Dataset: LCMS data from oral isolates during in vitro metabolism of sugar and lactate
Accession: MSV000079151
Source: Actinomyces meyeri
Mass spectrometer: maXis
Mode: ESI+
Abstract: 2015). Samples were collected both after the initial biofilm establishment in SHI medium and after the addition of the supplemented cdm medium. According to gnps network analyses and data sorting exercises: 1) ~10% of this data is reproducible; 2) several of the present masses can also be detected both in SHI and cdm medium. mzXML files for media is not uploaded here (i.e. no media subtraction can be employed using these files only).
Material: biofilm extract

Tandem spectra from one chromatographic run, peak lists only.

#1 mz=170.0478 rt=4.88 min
105.068:100;
103.052:23;
106.075:15;
91.053:14;
147.981:11;
165.992:11;
126.053:7;
145.030:6;
152.088:6;
104.056:6;
147.016:6;
129.056:5;
144.993:5;
163.003:5

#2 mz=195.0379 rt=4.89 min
195.038:100;
155.129:12;
106.073:11;
179.993:10;
136.076:9;
105.066:9;
103.051:9;
167.006:8;
158.965:8;
175.939:7;
164.138:7;
189.024:7;
164.983:4

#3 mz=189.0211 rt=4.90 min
189.021:100;
170.048:84;
103.051:42;
147.983:33;
105.069:33;
165.992:31;
106.074:23;
185.010:20;
134.099:20;
149.928:19;
121.080:16;
129.087:16;
166.020:15;
130.068:14

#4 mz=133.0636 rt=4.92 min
105.069:100;
133.065:26;
106.072:25;
103.053:24;
91.055:10;
104.017:9;
115.054:8;
130.039:8;
131.053:8;
104.054:7;
86.007:6;
131.153:4

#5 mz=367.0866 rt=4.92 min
195.038:100;
365.131:33;
105.070:32;
367.091:24;
207.032:16;
189.022:14;
133.063:13;
196.041:12;
261.089:12;
103.055:10;
226.081:10;
191.057:10;
215.067:10;
249.138:10

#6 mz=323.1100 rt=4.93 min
189.022:100;
173.055:99;
207.032:71;
170.047:71;
105.069:48;
208.036:43;
171.054:34;
323.111:29;
211.026:29;
297.054:22;
227.078:21;
273.995:20;
280.120:17;
106.071:17

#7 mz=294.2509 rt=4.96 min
294.253:100;
277.228:77;
278.233:26;
189.020:25;
225.053:17;
248.061:17;
276.248:15;
283.351:14;
233.113:13;
253.989:12;
204.974:12;
284.108:12;
207.185:11;
256.004:11

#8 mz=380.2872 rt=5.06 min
380.291:100;
228.033:27;
246.044:24;
264.054:20;
263.206:19;
378.176:15;
281.241:12;
230.039:12;
235.220:12;
305.830:10;
358.085:10;
280.237:10;
192.933:10;
360.037:9

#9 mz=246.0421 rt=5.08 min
246.041:100;
228.032:60;
174.027:23;
205.043:14;
196.027:12;
214.018:12;
160.007:11;
156.013:11;
160.999:11;
232.031:11;
120.079:11;
154.072:11;
178.017:11;
189.038:11

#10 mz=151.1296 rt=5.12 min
135.103:100;
134.097:60;
151.130:31;
136.106:23;
120.080:19;
105.069:9;
103.053:5;
117.057:5;
148.111:5;
106.067:4;
135.013:4;
131.068:4;
131.998:4;
136.934:4

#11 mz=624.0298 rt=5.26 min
622.029:100;
540.006:14;
455.986:6;
558.016:6;
475.992:6;
393.971:5;
477.988:4;
351.959:4;
413.979:4;
289.940:3;
624.031:3;
415.972:2;
331.951:2;
541.006:2

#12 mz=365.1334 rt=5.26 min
365.133:100;
332.926:17;
335.072:17;
311.108:17;
183.018:16;
336.035:16;
172.940:16;
187.954:16;
320.944:16;
152.933:15;
332.963:15;
251.941:15;
337.002:15;
204.989:14

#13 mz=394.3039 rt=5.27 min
394.304:100;
294.248:20;
349.016:13;
377.280:13;
277.226:12;
338.995:9;
355.960:9;
174.877:8;
378.269:8;
322.129:8;
145.958:7;
375.970:7;
198.939:7;
317.002:7

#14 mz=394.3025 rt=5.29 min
394.305:100;
294.252:16;
377.279:15;
277.225:13;
269.936:10;
330.925:10;
263.006:10;
243.090:9;
349.002:9;
252.998:8;
266.020:8;
222.110:7;
291.931:7;
362.145:7

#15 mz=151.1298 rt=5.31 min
135.103:100;
134.096:33;
151.129:16;
136.107:15;
120.082:10;
110.973:5;
122.096:4;
106.075:4;
94.065:3;
103.053:3;
91.056:3;
118.066:2;
129.045:2;
128.013:2

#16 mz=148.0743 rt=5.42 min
135.104:100;
134.097:32;
120.082:8;
135.141:7;
107.072:6;
120.066:6;
132.002:6;
106.000:5;
107.041:5;
120.953:5;
115.055:5;
116.952:5;
91.052:5;
124.015:5

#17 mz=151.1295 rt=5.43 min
135.104:100;
134.096:26;
151.131:12;
136.107:9;
120.082:9;
134.941:9;
105.070:3;
92.901:3;
132.002:3;
105.058:3;
115.060:3;
121.089:3;
89.959:3;
132.083:3

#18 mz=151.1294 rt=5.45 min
135.104:100;
134.096:35;
151.130:28;
136.107:20;
120.080:19;
132.003:6;
107.075:5;
123.068:5;
133.082:4;
124.025:4;
149.119:4;
121.093:4;
147.098:3;
110.008:3

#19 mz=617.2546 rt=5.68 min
477.984:100;
125.076:57;
378.788:48;
506.896:47;
539.998:47;
278.006:46;
289.942:45;
167.094:45;
532.019:45;
258.104:41;
351.960:41;
474.081:41;
601.274:41;
577.531:40

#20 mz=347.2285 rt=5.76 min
347.229:100;
345.125:20;
212.978:17;
215.001:17;
236.939:16;
337.043:16;
178.996:15;
237.077:15;
212.946:14;
249.918:14;
170.141:14;
221.084:14;
215.051:13;
336.108:13

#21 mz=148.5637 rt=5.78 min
135.104:100;
134.095:42;
120.081:10;
128.062:9;
136.103:9;
119.072:6;
106.065:6;
122.091:5;
128.983:5;
124.015:5;
132.003:5;
132.067:5;
121.086:5;
102.044:4

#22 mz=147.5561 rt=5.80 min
135.104:100;
124.015:74;
134.096:71;
134.011:39;
116.998:29;
106.007:23;
106.061:22;
119.071:21;
128.067:21;
107.074:21;
104.011:20;
120.081:19;
128.984:18;
94.064:17

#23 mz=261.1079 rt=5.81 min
261.108:100;
241.953:14;
209.064:12;
165.006:11;
244.984:11;
178.991:11;
200.946:11;
197.969:11;
237.117:11;
217.116:10;
222.994:10;
168.093:10;
244.918:9;
160.992:9

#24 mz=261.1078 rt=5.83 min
261.109:100;
179.969:12;
101.951:10;
140.891:9;
118.935:9;
164.039:9;
259.103:9;
207.014:9;
211.963:9;
237.065:9;
186.945:8;
205.160:8;
218.865:8;
254.961:8

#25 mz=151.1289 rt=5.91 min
135.103:100;
134.095:51;
151.129:32;
136.107:22;
120.076:9;
94.066:6;
107.074:5;
106.065:5;
91.057:5;
121.084:5;
108.083:5;
128.968:4;
120.964:4;
105.065:4

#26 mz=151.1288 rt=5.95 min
135.104:100;
134.096:18;
120.081:11;
136.108:9;
151.130:8;
105.073:5;
121.082:4;
135.128:4;
107.074:3;
91.050:2;
118.064:2;
112.006:2;
110.974:2;
94.064:2

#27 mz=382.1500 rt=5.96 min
382.155:100;
182.051:78;
250.112:75;
194.049:51;
251.117:24;
370.039:17;
252.120:17;
309.016:16;
349.011:16;
361.022:16;
377.244:16;
360.008:16;
306.994:15;
307.975:14

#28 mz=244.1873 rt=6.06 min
226.180:100;
208.168:26;
227.182:15;
180.175:14;
181.156:13;
209.152:12;
198.184:12;
131.083:12;
95.082:9;
163.139:8;
98.098:6;
116.951:6;
195.941:6;
198.140:6

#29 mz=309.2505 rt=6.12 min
309.255:100;
209.201:20;
263.975:17;
114.917:15;
287.993:15;
210.202:15;
260.932:14;
257.152:14;
247.135:12;
272.887:12;
168.985:11;
182.924:11;
282.852:11;
307.266:10

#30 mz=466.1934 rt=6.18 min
466.198:100;
378.145:22;
267.115:22;
285.125:20;
331.128:18;
452.192:17;
393.153:17;
360.171:16;
292.942:16;
382.862:16;
242.106:16;
394.140:15;
451.171:15;
332.135:15
